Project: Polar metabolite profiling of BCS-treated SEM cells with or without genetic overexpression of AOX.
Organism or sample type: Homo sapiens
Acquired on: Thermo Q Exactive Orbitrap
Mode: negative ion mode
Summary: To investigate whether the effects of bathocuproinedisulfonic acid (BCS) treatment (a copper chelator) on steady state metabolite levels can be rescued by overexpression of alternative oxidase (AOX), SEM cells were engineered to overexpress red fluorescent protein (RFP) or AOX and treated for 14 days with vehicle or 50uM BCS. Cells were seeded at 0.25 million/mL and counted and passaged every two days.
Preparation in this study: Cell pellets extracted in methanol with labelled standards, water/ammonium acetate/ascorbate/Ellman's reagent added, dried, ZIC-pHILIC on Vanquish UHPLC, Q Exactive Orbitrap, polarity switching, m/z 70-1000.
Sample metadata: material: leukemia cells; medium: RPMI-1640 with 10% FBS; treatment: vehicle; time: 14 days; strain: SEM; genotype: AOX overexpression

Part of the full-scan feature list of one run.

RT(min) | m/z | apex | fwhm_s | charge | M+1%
10.13 | 175.034 | 7.5e4 | 6 | - | -
10.13 | 439.013 | 6.7e4 | 16 | - | -
10.13 | 481.541 | 6.5e4 | 11 | 2 | 33
10.13 | 213.149 | 5.8e4 | 8 | - | -
10.15 | 461.024 | 1.2e5 | 19 | - | -
10.16 | 152.981 | 3.0e5 | 24 | - | -
10.16 | 112.012 | 2.6e5 | 24 | - | -
10.16 | 395.027 | 1.1e5 | 22 | - | -
10.16 | 258.038 | 9.6e4 | 9 | - | -
10.16 | 193.008 | 6.5e4 | 36 | - | -
10.16 | 442.053 | 6.1e4 | 18 | - | -
10.16 | 129.058 | 5.7e4 | 11 | - | -
10.16 | 128.981 | 5.6e4 | 9 | - | -
10.16 | 362.042 | 5.2e4 | 6 | - | -
10.16 | 91.040 | 5.2e4 | 7 | - | -
10.18 | 481.039 | 1.8e5 | 8 | 1 | 12
10.18 | 426.956 | 3.9e5 | 21 | 1 | 22
10.18 | 361.018 | 3.6e5 | 8 | 1 | 7
10.18 | 820.088 | 1.7e5 | 11 | - | -
10.18 | 628.059 | 1.6e5 | 12 | - | -
10.18 | 393.037 | 1.2e5 | 20 | - | -
10.18 | 103.040 | 8.8e4 | 89 | - | -
10.18 | 191.091 | 8.0e4 | 9 | - | -
10.18 | 504.009 | 7.4e4 | 11 | - | -
10.18 | 211.097 | 5.4e4 | 6 | - | -
10.18 | 503.981 | 5.3e4 | 9 | - | -
10.18 | 235.027 | 5.0e4 | 5 | - | -
10.20 | 379.029 | 1.7e5 | 9 | - | -
10.21 | 302.533 | 7.8e5 | 10 | 2 | 20
10.21 | 76.970 | 3.4e5 | 403 | - | -
10.21 | 150.002 | 2.0e5 | 109 | - | -
10.21 | 185.082 | 1.8e5 | 504 | - | -
10.21 | 168.991 | 1.4e5 | 8 | - | -
10.21 | 129.015 | 7.4e4 | 9 | - | -
10.21 | 177.040 | 7.4e4 | 38 | - | -
10.21 | 454.571 | 7.0e4 | 6 | 2 | 37
10.21 | 204.999 | 5.5e4 | 18 | - | -
10.23 | 341.073 | 3.7e5 | 26 | - | -
10.23 | 613.143 | 2.5e5 | 10 | 1 | 28
10.23 | 205.160 | 1.4e5 | 157 | - | -
